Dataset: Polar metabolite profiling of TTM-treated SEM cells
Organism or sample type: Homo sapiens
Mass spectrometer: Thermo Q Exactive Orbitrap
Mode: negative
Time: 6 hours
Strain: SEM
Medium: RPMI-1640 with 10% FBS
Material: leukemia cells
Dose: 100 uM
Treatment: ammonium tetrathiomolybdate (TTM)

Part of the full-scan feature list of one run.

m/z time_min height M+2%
453.088 11.28 2.6e5 -
202.035 11.28 2.2e5 -
288.917 11.28 2.1e5 -
349.002 11.30 6.4e5 -
184.985 11.30 5.8e5 -
335.027 11.30 4.8e5 -
375.037 11.30 4.4e5 -
74.001 11.30 3.5e5 -
403.032 11.30 3.1e5 -
100.008 11.30 3.0e5 -
214.035 11.30 2.3e5 -
159.010 11.32 2.6e6 -
334.021 11.32 1.2e6 -
202.004 11.32 1.2e6 -
365.016 11.32 1.0e6 -
219.031 11.32 8.1e5 -
239.004 11.32 6.6e5 -
158.014 11.32 6.6e5 -
446.953 11.32 5.1e5 -
262.949 11.32 4.2e5 -
258.025 11.32 4.1e5 -
404.937 11.32 3.7e5 -
383.083 11.32 2.7e5 -
404.083 11.32 2.7e5 -
338.014 11.32 2.5e5 -
189.021 11.32 2.5e5 -
200.997 11.32 2.4e5 -
376.088 11.32 2.3e5 -
143.998 11.32 2.1e5 -
237.003 11.32 2.1e5 -
333.026 11.34 3.7e5 -
364.020 11.34 3.3e5 -
169.007 11.34 2.7e5 -
162.040 11.34 2.5e5 -
119.004 11.36 7.8e5 -
140.980 11.36 6.6e5 -
118.991 11.36 3.9e5 -
76.012 11.36 3.7e5 -
350.965 11.36 3.4e5 -
236.970 11.38 3.7e5 -
270.957 11.38 2.9e5 -
216.051 11.38 2.5e5 -
144.030 11.38 2.3e5 -
246.061 11.38 2.3e5 -
312.093 11.38 2.1e5 -
192.981 11.40 1.3e6 -
116.983 11.40 1.1e6 -
300.036 11.40 1.0e6 -
260.986 11.40 8.5e5 -
212.020 11.40 6.7e5 -
252.998 11.40 4.9e5 -
359.073 11.40 4.4e5 -
112.985 11.40 3.3e5 -
119.007 11.40 3.2e5 -
118.988 11.40 2.5e5 -
256.236 11.40 2.3e5 -
477.087 11.40 2.2e5 -
365.034 11.40 2.2e5 -
465.981 11.40 2.2e5 -
335.073 11.42 2.1e6 -
144.995 11.42 8.2e5 -
135.025 11.42 5.5e5 -
344.008 11.42 3.4e5 -
364.032 11.42 3.3e5 -
118.005 11.42 2.2e5 -
249.998 11.42 2.1e5 -
233.010 11.44 3.3e6 -
364.991 11.44 2.9e6 -
321.027 11.44 2.2e6 -
381.048 11.44 2.0e6 -
290.019 11.44 1.5e6 -
350.041 11.44 1.5e6 -
397.963 11.44 1.5e6 -
201.004 11.44 1.5e6 -
292.035 11.44 1.3e6 -
319.011 11.44 9.8e5 -
307.047 11.44 8.8e5 -
261.005 11.44 7.9e5 -
276.987 11.44 7.8e5 -
292.067 11.44 6.8e5 -
138.986 11.44 6.0e5 -
260.992 11.44 3.9e5 -
321.000 11.44 2.9e5 -
380.036 11.44 2.8e5 -
409.042 11.44 2.8e5 -
259.022 11.44 2.3e5 -
343.030 11.46 9.2e5 -
134.047 11.46 5.2e5 -
327.035 11.46 3.1e5 -
316.011 11.46 2.9e5 -
211.024 11.46 2.6e5 -
188.020 11.46 2.3e5 -
362.993 11.48 7.0e5 -
268.039 11.48 2.4e5 -
334.046 11.50 1.7e6 -
390.981 11.50 4.8e5 -
351.018 11.50 3.2e5 -
440.997 11.50 2.4e5 -
286.056 11.50 2.3e5 -
344.062 11.50 2.1e5 -
345.046 11.51 1.8e6 -
336.046 11.51 7.8e5 -
407.027 11.51 7.7e5 -
439.034 11.51 7.3e5 -
168.981 11.51 6.6e5 -
348.057 11.51 4.7e5 -
450.088 11.51 3.3e5 -
417.051 11.51 3.3e5 -
200.997 11.51 2.7e5 -
448.969 11.51 2.3e5 -
370.992 11.51 2.2e5 -
424.041 11.53 1.5e6 -
428.057 11.53 8.9e5 -
237.999 11.53 2.8e5 -
230.975 11.53 2.5e5 -
185.020 11.53 2.4e5 -
183.004 11.53 2.2e5 -
395.027 11.55 2.0e6 -
100.988 11.55 1.3e6 -
180.023 11.55 5.1e5 -
308.062 11.55 4.1e5 -
247.007 11.55 2.7e5 -
261.061 11.55 2.3e5 -
197.009 11.55 2.3e5 -
147.030 11.57 3.2e6 -
250.950 11.57 2.8e6 -
328.927 11.57 2.2e6 -
426.057 11.57 1.8e6 -
87.009 11.57 1.4e6 -
441.049 11.57 1.1e6 -
396.046 11.57 9.2e5 -
443.013 11.57 8.6e5 -
134.975 11.57 6.9e5 -
394.031 11.57 5.5e5 -
338.966 11.57 5.3e5 -
307.029 11.57 5.2e5 -
497.059 11.57 5.1e5 -
323.006 11.57 5.0e5 -
352.981 11.57 4.9e5 -
191.036 11.57 3.2e5 -
212.952 11.57 3.1e5 -
366.036 11.57 2.7e5 -
114.019 11.57 2.4e5 -
397.043 11.59 3.6e6 -
303.999 11.59 2.5e6 -
367.032 11.59 1.1e6 -
276.072 11.59 1.0e6 -
161.026 11.59 8.2e5 -
301.056 11.59 5.2e5 -
364.051 11.59 4.8e5 -
206.960 11.59 4.1e5 -
380.027 11.59 3.1e5 -
392.976 11.59 2.9e5 -
416.943 11.59 2.6e5 -
284.041 11.59 2.3e5 -
216.979 11.61 1.6e6 -
261.005 11.61 1.4e6 -
260.009 11.61 4.3e5 -
165.047 11.61 3.7e5 -
173.026 11.61 3.6e5 -
300.075 11.61 3.4e5 -
128.968 11.61 3.1e5 -
321.008 11.63 7.3e5 -
211.034 11.63 6.0e5 -
290.947 11.63 5.6e5 -
114.984 11.63 5.2e5 -
411.039 11.63 3.0e5 -
290.997 11.63 2.1e5 -
84.009 11.65 7.5e5 -
244.014 11.65 3.9e5 -
279.005 11.65 2.2e5 -
232.939 11.65 2.1e5 -
221.939 11.67 2.7e6 -
322.971 11.67 2.5e6 -
300.913 11.67 2.0e6 -
276.004 11.67 1.9e6 -
245.010 11.67 1.3e6 -
131.998 11.67 1.1e6 -
235.026 11.67 1.1e6 -
340.982 11.67 6.8e5 -
89.011 11.67 5.6e5 -
215.983 11.67 4.0e5 -
88.996 11.67 3.5e5 -
234.030 11.67 2.8e5 -
281.997 11.67 2.8e5 -
299.916 11.69 2.9e6 -
226.932 11.69 1.8e6 -
100.988 11.69 1.4e6 -
203.983 11.69 1.4e6 -
336.057 11.69 1.1e6 -
154.947 11.69 1.1e6 -
376.894 11.69 8.7e5 -
418.959 11.69 7.6e5 -
278.004 11.69 5.8e5 -
186.969 11.69 5.5e5 -
310.971 11.69 5.0e5 -
388.948 11.69 4.8e5 -
166.975 11.69 4.0e5 -
413.002 11.69 3.8e5 -
611.146 11.69 3.7e5 -
